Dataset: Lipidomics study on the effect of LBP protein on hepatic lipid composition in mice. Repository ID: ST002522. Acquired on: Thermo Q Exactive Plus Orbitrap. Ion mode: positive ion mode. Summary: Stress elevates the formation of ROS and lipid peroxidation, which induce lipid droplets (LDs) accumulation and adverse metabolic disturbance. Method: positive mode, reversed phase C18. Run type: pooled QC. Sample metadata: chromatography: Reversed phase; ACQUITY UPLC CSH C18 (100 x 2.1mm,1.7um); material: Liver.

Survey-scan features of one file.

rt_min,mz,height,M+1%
11.25,800.560,3.0e6,48
11.25,1401.093,1.6e6,110
11.25,852.574,1.6e6,-
11.25,763.526,7.5e5,-
11.25,669.550,5.8e5,-
11.25,523.475,5.0e5,-
11.27,655.474,9.6e6,41
11.27,1256.010,2.0e6,89
11.27,850.635,1.7e6,56
11.27,823.611,1.0e6,-
11.27,798.095,7.8e5,-
11.27,718.636,5.7e5,-
11.27,311.223,4.7e5,-
11.29,617.517,1.0e7,40
11.29,742.616,2.5e6,60
11.29,704.564,1.7e6,52
11.29,848.617,1.4e6,64
11.29,287.238,1.4e6,-
11.29,648.561,7.5e5,-
11.30,313.275,1.1e7,22
11.30,688.590,6.8e6,51
11.30,681.488,3.5e6,51
11.30,1550.215,3.0e6,84
11.30,1470.911,2.6e6,72
11.30,361.275,2.4e6,31
11.30,1427.111,2.3e6,85
11.32,589.483,1.2e7,34
11.32,781.626,1.1e7,56
11.32,549.490,6.9e6,41
11.32,643.533,4.2e6,49
11.32,876.806,3.7e6,64
11.32,599.506,3.0e6,53
11.32,567.501,1.8e6,-
11.32,285.244,1.6e6,-
11.32,605.457,1.1e6,-
11.32,202.652,7.8e5,-
11.34,754.579,7.8e6,58
11.34,1204.784,5.5e6,90
11.34,1547.260,3.6e6,101
11.34,1187.754,2.7e6,92
11.34,1453.126,2.0e6,137
11.34,780.596,2.0e6,-
11.34,1377.093,1.9e6,56
11.34,832.656,1.5e6,-
11.34,811.104,1.3e6,-
11.34,1205.415,1.2e6,-
11.34,202.648,9.6e5,-
11.34,1209.737,9.3e5,-
11.34,889.741,8.6e5,-
11.36,864.651,1.1e7,55
11.36,826.576,6.6e6,49
11.36,1603.248,1.8e6,-
11.36,1598.212,1.7e6,153
11.36,800.110,1.3e6,-
11.36,879.595,9.1e5,-
11.36,271.228,8.1e5,-
11.38,728.562,5.2e6,50
11.38,1626.246,3.0e6,113
11.38,301.545,2.9e6,-
11.38,1584.201,2.9e6,85
11.38,822.638,1.1e6,-
11.38,1169.747,1.1e6,-
11.40,1403.111,2.3e6,74
11.40,209.656,1.7e6,-
11.40,536.168,1.2e6,-
11.40,766.580,1.1e6,-
11.40,209.662,1.0e6,-
11.40,707.506,6.7e5,-
11.40,313.239,5.3e5,-
11.41,311.259,7.6e6,21
11.41,691.530,5.1e6,45
11.41,818.569,2.5e6,-
11.41,878.591,1.2e6,-
11.41,876.590,9.2e5,-
11.41,202.915,8.7e5,-
11.41,715.610,7.8e5,-
11.41,842.570,7.6e5,-
11.41,886.633,6.8e5,-
11.41,203.166,5.6e5,-
11.43,770.573,7.6e6,46
11.43,780.630,1.3e6,-
11.43,1181.995,9.4e5,104
11.43,844.649,9.4e5,-
11.43,849.625,6.9e5,-
11.43,793.560,6.8e5,-
11.43,327.254,4.5e5,-
11.43,267.197,4.4e5,-
11.45,814.545,8.8e5,-
11.45,780.554,8.8e5,-
11.45,804.556,5.9e5,-
11.47,807.639,1.1e7,51
11.47,852.592,1.3e6,-
11.47,798.641,1.3e6,61
11.47,890.666,1.2e6,-
11.47,570.531,1.1e6,-
11.47,790.540,4.7e5,-
11.49,823.605,1.3e6,-
11.51,522.600,1.0e7,43
11.51,672.561,2.0e6,51
11.51,677.470,1.0e6,-
11.53,285.222,6.0e6,22
11.53,683.486,2.0e6,50
11.53,824.656,1.8e6,-
11.53,677.515,9.1e5,-
11.53,267.212,7.0e5,-
11.53,279.095,5.3e5,-
11.55,841.655,1.1e7,30
11.55,263.238,5.9e6,22
11.55,846.641,5.9e6,52
11.55,538.523,5.2e6,29
11.55,611.488,3.1e6,-
11.55,611.594,2.7e6,-
11.55,245.227,2.4e6,-
11.55,611.499,2.2e6,-
11.55,694.639,2.1e6,43
11.55,610.268,1.7e6,-
11.55,652.592,1.1e6,-
11.55,331.286,9.2e5,-
11.55,863.637,8.8e5,-
11.56,730.577,6.5e6,39
11.56,778.578,4.2e6,62
11.56,853.809,1.4e6,-
11.56,878.819,7.1e5,-
11.56,664.461,6.2e5,-
11.58,301.541,1.8e6,-
11.58,904.605,9.8e5,-
11.60,720.558,5.6e6,51
11.60,588.535,5.1e6,34
11.60,203.656,2.7e6,-
11.60,203.662,1.5e6,-
11.60,203.907,1.3e6,-
11.60,1230.798,7.9e5,-
11.60,300.146,5.2e5,-
11.60,355.286,5.1e5,-
11.62,548.543,8.1e6,41
11.62,776.620,2.8e6,65
11.62,709.502,1.8e6,-
11.62,875.792,1.2e6,-
11.62,874.788,1.2e6,-
11.64,754.578,2.2e6,52
11.64,1207.059,2.2e6,-
11.64,852.804,1.9e6,-
11.64,720.653,1.8e6,52
11.64,692.623,1.2e6,-
11.64,764.525,6.4e5,-
11.64,274.275,5.9e5,-
11.64,419.317,4.5e5,-
11.66,706.638,1.1e6,-
11.66,678.607,1.1e6,-
11.68,648.558,9.2e5,-
11.68,874.672,8.6e5,-
11.68,605.554,7.7e5,-
11.68,710.507,5.7e5,-
11.68,1514.118,4.7e5,-
11.69,768.555,8.0e6,42
11.69,712.591,7.3e6,45
11.69,717.546,6.1e6,51
11.69,822.604,2.9e6,62
11.69,790.536,1.4e6,-
11.69,740.623,1.4e6,58
11.69,733.521,9.9e5,-
11.69,1492.135,8.2e5,-
11.72,665.515,1.3e7,48
11.72,660.560,1.3e7,43
11.72,804.636,4.6e6,42
11.72,681.489,2.1e6,47
11.72,1147.333,2.0e6,109
11.72,1146.332,1.6e6,-
11.72,782.654,1.6e6,-
11.72,1542.153,1.1e6,96
11.72,600.576,7.8e5,42
11.72,766.578,7.4e5,68
11.72,639.500,6.0e5,33
11.72,832.586,5.8e5,46
11.72,369.353,5.4e5,-
11.72,780.557,4.6e5,56
11.72,674.576,4.2e5,-
11.74,818.571,5.9e6,48
11.74,714.607,5.4e6,50
11.74,848.657,4.1e6,63
11.74,618.585,2.2e6,41
11.74,640.566,1.8e6,-
11.74,840.553,1.1e6,56
11.74,780.593,9.4e5,-
11.74,966.321,8.5e5,-
11.74,870.639,6.0e5,-
11.74,788.674,5.5e5,-
11.74,857.760,5.4e5,-
11.74,880.835,4.7e5,-
11.76,778.620,9.1e6,51
11.76,756.638,5.0e6,42
11.76,707.505,3.6e6,50
11.76,592.569,3.1e6,48
11.76,614.552,2.5e6,44
11.76,824.657,1.8e6,57
11.76,574.558,1.3e6,43
11.76,738.629,1.1e6,-
11.76,902.821,7.3e5,-
11.76,904.835,6.0e5,66
11.76,676.534,5.4e5,-
